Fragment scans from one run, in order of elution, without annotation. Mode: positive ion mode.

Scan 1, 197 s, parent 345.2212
big peaks, >50% at m/z 229.155.
mid-size peaks, 10-50% at m/z 110.071, 230.166, 251.149.
small peaks, <10% at m/z 178.136, 196.078, 206.129, 223.157, 224.162, 252.149.

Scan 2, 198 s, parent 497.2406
big peaks, >50% at m/z 116.072.
mid-size peaks, 10-50% at m/z 136.070, 182.072, 230.077, 236.139, 248.137, 332.124, 359.117, 376.188, 444.726.

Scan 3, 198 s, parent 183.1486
big peaks, >50% at m/z 156.137, 159.969.
mid-size peaks, 10-50% at m/z 141.959, 142.917, 157.138, 161.081.
small peaks, <10% at m/z 97.967, 143.089.

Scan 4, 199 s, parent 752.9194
big peaks, >50% at m/z 215.137, 653.372.
mid-size peaks, 10-50% at m/z 226.115, 229.160, 340.158, 453.232, 522.271, 654.376, 655.370, 737.438.

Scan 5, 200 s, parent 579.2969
big peaks, >50% at m/z 229.155.
mid-size peaks, 10-50% at m/z 440.249.
small peaks, <10% at m/z 167.080, 169.099, 207.114, 212.105, 230.159, 309.159, 403.199, 570.789.

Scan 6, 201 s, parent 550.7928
big peaks, >50% at m/z 230.114.
mid-size peaks, 10-50% at m/z 231.116, 235.143, 337.226.
small peaks, <10% at m/z 116.070, 183.149, 217.136, 245.130, 263.138, 365.219.

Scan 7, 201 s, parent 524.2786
big peaks, >50% at m/z 171.150, 199.141.
mid-size peaks, 10-50% at m/z 200.152, 245.114, 248.102, 344.183, 373.182, 425.210, 425.710, 455.264.

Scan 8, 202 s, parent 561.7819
big peaks, >50% at m/z 217.130, 230.114, 235.139.
mid-size peaks, 10-50% at m/z 136.076, 179.087, 263.138, 264.145, 359.198, 360.199, 561.783.

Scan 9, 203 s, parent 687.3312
big peaks, >50% at m/z 229.153.
mid-size peaks, 10-50% at m/z 212.100, 213.121, 217.081, 270.111, 440.249, 441.247, 534.207, 535.231, 619.264.

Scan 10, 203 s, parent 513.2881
big peaks, >50% at m/z 245.115.
mid-size peaks, 10-50% at m/z 116.067, 172.147, 227.111, 246.123, 342.179, 344.179, 360.210, 455.275, 472.282.

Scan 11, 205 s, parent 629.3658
big peaks, >50% at m/z 183.148, 211.149, 629.369.
mid-size peaks, 10-50% at m/z 209.101, 245.123, 274.152, 284.104, 328.223, 329.220, 524.272.

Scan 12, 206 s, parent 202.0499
big peaks, >50% at m/z 202.049.
small peaks, <10% at m/z 84.955.

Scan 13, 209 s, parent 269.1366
big peaks, >50% at m/z 269.134.
mid-size peaks, 10-50% at m/z 103.040, 149.016, 227.017, 245.045, 249.268.
small peaks, <10% at m/z 158.975, 199.998, 225.127.

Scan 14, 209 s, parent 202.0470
big peaks, >50% at m/z 202.047.
mid-size peaks, 10-50% at m/z 106.053, 178.981, 184.127.

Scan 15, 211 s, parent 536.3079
big peaks, >50% at m/z 326.206.
mid-size peaks, 10-50% at m/z 197.140, 228.129, 229.154, 248.044, 313.109, 327.205, 340.166, 395.172, 489.243.

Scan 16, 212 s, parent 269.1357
big peaks, >50% at m/z 269.135.
mid-size peaks, 10-50% at m/z 173.104, 197.124.

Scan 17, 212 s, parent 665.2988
big peaks, >50% at m/z 665.301.
mid-size peaks, 10-50% at m/z 315.145, 342.238, 361.199, 417.168, 431.292, 463.247, 489.092, 631.344, 663.277.

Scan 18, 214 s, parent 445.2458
big peaks, >50% at m/z 229.150, 235.143, 263.135, 383.233.
mid-size peaks, 10-50% at m/z 136.076, 217.133, 245.136, 286.175, 302.149, 399.194.

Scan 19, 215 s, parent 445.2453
big peaks, >50% at m/z 217.129, 229.154, 235.143.
mid-size peaks, 10-50% at m/z 136.072, 245.121, 263.135, 265.116, 286.183, 305.156, 379.672.

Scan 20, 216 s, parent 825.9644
big peaks, >50% at m/z 825.963.
mid-size peaks, 10-50% at m/z 229.133, 263.896, 294.208, 327.159, 355.926, 409.244, 581.950, 675.809, 823.442.

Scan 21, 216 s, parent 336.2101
big peaks, >50% at m/z 120.077, 132.102, 199.142.
mid-size peaks, 10-50% at m/z 169.131, 171.143, 214.137, 247.136, 249.075, 277.180, 279.172.

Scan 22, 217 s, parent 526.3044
big peaks, >50% at m/z 526.306.
mid-size peaks, 10-50% at m/z 171.092, 215.144, 227.147, 312.176, 387.139, 395.223, 413.227, 485.147, 508.289.

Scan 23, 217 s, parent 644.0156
big peaks, >50% at m/z 183.152, 211.145, 342.244, 343.243, 644.009.
mid-size peaks, 10-50% at m/z 116.072, 155.082, 439.270, 456.971, 478.215.

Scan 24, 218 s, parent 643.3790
big peaks, >50% at m/z 643.380.
mid-size peaks, 10-50% at m/z 183.148, 211.141, 217.132, 244.128, 245.131, 284.141, 289.006, 342.235, 343.259.

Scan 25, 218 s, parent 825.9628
big peaks, >50% at m/z 825.966.
mid-size peaks, 10-50% at m/z 243.897, 245.896, 292.928, 336.224, 357.909, 385.160, 484.290, 581.906, 653.356.

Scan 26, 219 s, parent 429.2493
big peaks, >50% at m/z 429.254.
mid-size peaks, 10-50% at m/z 116.068, 150.023, 158.087, 185.102, 227.155, 250.927, 298.180, 312.184, 316.170.

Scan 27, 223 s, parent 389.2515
big peaks, >50% at m/z 389.250.
small peaks, <10% at m/z 136.066, 166.986, 186.093, 248.902, 264.142, 340.172, 372.168, 373.180.

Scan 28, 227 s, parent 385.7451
big peaks, >50% at m/z 86.096, 120.082, 136.077, 199.144, 280.206, 307.293.
mid-size peaks, 10-50% at m/z 279.167, 298.225, 342.136, 342.174.

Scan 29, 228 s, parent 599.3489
big peaks, >50% at m/z 473.276.
mid-size peaks, 10-50% at m/z 230.112, 331.163, 376.220, 474.279, 572.347.
small peaks, <10% at m/z 197.127, 296.191, 473.196, 475.287.

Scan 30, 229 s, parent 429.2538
big peaks, >50% at m/z 171.091, 227.154.
mid-size peaks, 10-50% at m/z 144.072, 169.070, 243.076, 254.089, 298.168, 312.181, 372.240, 372.980.

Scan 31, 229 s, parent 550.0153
big peaks, >50% at m/z 473.274.
mid-size peaks, 10-50% at m/z 197.116, 200.140, 230.111, 296.210, 326.209, 360.189, 473.238, 474.281, 525.301.

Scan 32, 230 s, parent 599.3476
big peaks, >50% at m/z 473.275.
mid-size peaks, 10-50% at m/z 169.131, 197.130, 230.109, 298.175, 376.223, 473.213, 474.282, 572.348, 573.336.

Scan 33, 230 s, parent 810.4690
big peaks, >50% at m/z 360.191.
mid-size peaks, 10-50% at m/z 263.136, 361.194.
small peaks, <10% at m/z 195.114, 308.195, 459.267, 638.348.

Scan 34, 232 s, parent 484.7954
big peaks, >50% at m/z 132.102, 473.275.
mid-size peaks, 10-50% at m/z 86.096, 169.132, 279.172, 296.199, 298.179, 342.178, 397.247, 474.280.

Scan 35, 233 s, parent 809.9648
big peaks, >50% at m/z 360.193.
mid-size peaks, 10-50% at m/z 263.141, 361.208.
small peaks, <10% at m/z 169.131, 201.132, 228.124, 326.185, 360.146, 361.176, 459.271.

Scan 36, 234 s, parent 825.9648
big peaks, >50% at m/z 825.971.
mid-size peaks, 10-50% at m/z 238.956, 247.889, 360.199, 391.234, 517.149, 543.907, 693.939, 733.415, 823.022.

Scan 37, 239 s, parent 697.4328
big peaks, >50% at m/z 245.111, 473.273.
mid-size peaks, 10-50% at m/z 167.117, 279.174, 321.158, 376.230, 474.288, 475.292, 581.366, 584.320.

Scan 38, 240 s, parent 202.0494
big peaks, >50% at m/z 113.054, 151.985, 171.101, 178.994.

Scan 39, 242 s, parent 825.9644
big peaks, >50% at m/z 825.971.
mid-size peaks, 10-50% at m/z 196.059, 229.156, 245.893, 337.928, 469.912, 658.394.
small peaks, <10% at m/z 265.893, 449.926, 602.983.

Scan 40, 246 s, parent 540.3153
big peaks, >50% at m/z 132.101, 473.276, 508.276.
mid-size peaks, 10-50% at m/z 86.095, 169.134, 279.163, 297.203, 310.144, 376.220, 509.281.

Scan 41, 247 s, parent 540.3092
big peaks, >50% at m/z 381.225, 409.202, 473.275.
mid-size peaks, 10-50% at m/z 132.106, 169.131, 310.140, 342.187, 395.271, 474.274, 509.277.

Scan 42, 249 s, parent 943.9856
big peaks, >50% at m/z 943.991.
mid-size peaks, 10-50% at m/z 327.163.
small peaks, <10% at m/z 113.062, 314.127, 470.296, 550.300, 583.326, 585.345, 635.388, 676.050.

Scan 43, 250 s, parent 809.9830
big peaks, >50% at m/z 473.275.
mid-size peaks, 10-50% at m/z 376.223, 474.276.
small peaks, <10% at m/z 217.132, 342.184, 377.226, 409.231, 475.284, 572.346, 638.342.

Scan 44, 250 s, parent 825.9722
big peaks, >50% at m/z 825.972.
mid-size peaks, 10-50% at m/z 677.974.
small peaks, <10% at m/z 201.093, 321.087, 357.917, 385.185, 431.897, 527.278, 656.973, 822.012.

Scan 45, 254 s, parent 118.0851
big peaks, >50% at m/z 118.083.
mid-size peaks, 10-50% at m/z 97.988.

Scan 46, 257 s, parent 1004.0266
big peaks, >50% at m/z 943.996.
mid-size peaks, 10-50% at m/z 156.075, 186.124, 248.110, 378.821, 840.864, 945.012.
small peaks, <10% at m/z 383.224, 395.260, 916.101.

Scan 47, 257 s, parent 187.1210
big peaks, >50% at m/z 187.118.
mid-size peaks, 10-50% at m/z 163.118, 169.113.
small peaks, <10% at m/z 90.090.

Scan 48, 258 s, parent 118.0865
big peaks, >50% at m/z 118.084.

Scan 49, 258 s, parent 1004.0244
big peaks, >50% at m/z 943.982.
mid-size peaks, 10-50% at m/z 293.162, 338.894, 428.092, 945.024.
small peaks, <10% at m/z 287.128, 400.994, 692.859, 805.915, 945.997.

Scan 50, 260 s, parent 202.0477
big peaks, >50% at m/z 202.048.
mid-size peaks, 10-50% at m/z 106.049, 114.034, 132.967.

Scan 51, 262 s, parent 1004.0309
big peaks, >50% at m/z 943.987.
mid-size peaks, 10-50% at m/z 85.028, 473.146, 566.948, 841.439, 845.379, 945.015.
small peaks, <10% at m/z 809.041, 943.909, 945.996.

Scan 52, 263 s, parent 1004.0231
big peaks, >50% at m/z 943.986.
mid-size peaks, 10-50% at m/z 769.932, 944.987.
small peaks, <10% at m/z 155.057, 305.155, 313.042, 421.160, 430.795, 631.272, 946.016.

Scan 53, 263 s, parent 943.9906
big peaks, >50% at m/z 943.992.
mid-size peaks, 10-50% at m/z 267.123.
small peaks, <10% at m/z 244.931, 265.133, 283.126, 289.068, 318.980, 423.185, 484.813, 901.886.

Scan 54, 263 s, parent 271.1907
big peaks, >50% at m/z 271.191.
mid-size peaks, 10-50% at m/z 111.119, 159.115, 180.011, 226.122, 237.904, 252.118, 269.118.
small peaks, <10% at m/z 139.150, 211.104.

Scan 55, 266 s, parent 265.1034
big peaks, >50% at m/z 265.101.
mid-size peaks, 10-50% at m/z 177.140, 193.075, 248.992, 249.209, 261.106.
small peaks, <10% at m/z 169.139, 249.844, 251.251.

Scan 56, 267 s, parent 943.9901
big peaks, >50% at m/z 943.998.
mid-size peaks, 10-50% at m/z 127.045.
small peaks, <10% at m/z 188.971, 322.203, 345.156, 585.869, 598.870, 656.837, 908.568, 942.415.

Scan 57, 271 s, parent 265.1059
big peaks, >50% at m/z 265.106.
mid-size peaks, 10-50% at m/z 168.002, 205.133, 247.092.
small peaks, <10% at m/z 111.116, 242.885.

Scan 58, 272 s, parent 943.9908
big peaks, >50% at m/z 943.990.
mid-size peaks, 10-50% at m/z 323.114, 325.101, 879.625.
small peaks, <10% at m/z 229.143, 237.035, 452.173, 469.379, 660.975, 814.376.

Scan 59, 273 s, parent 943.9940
big peaks, >50% at m/z 944.000.
mid-size peaks, 10-50% at m/z 342.040, 805.336.
small peaks, <10% at m/z 111.048, 346.956, 376.258, 454.262, 526.057, 689.549, 942.450.

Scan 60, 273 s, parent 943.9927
big peaks, >50% at m/z 943.992.
mid-size peaks, 10-50% at m/z 119.025, 244.129, 379.202, 616.145, 616.290.
small peaks, <10% at m/z 257.137, 427.042, 628.053, 931.655.

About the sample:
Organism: Staphylococcus aureus
MS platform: maXis
Clinical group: atopic dermatitis
Extract: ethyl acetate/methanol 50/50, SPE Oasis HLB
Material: bacterial isolate extract
Project: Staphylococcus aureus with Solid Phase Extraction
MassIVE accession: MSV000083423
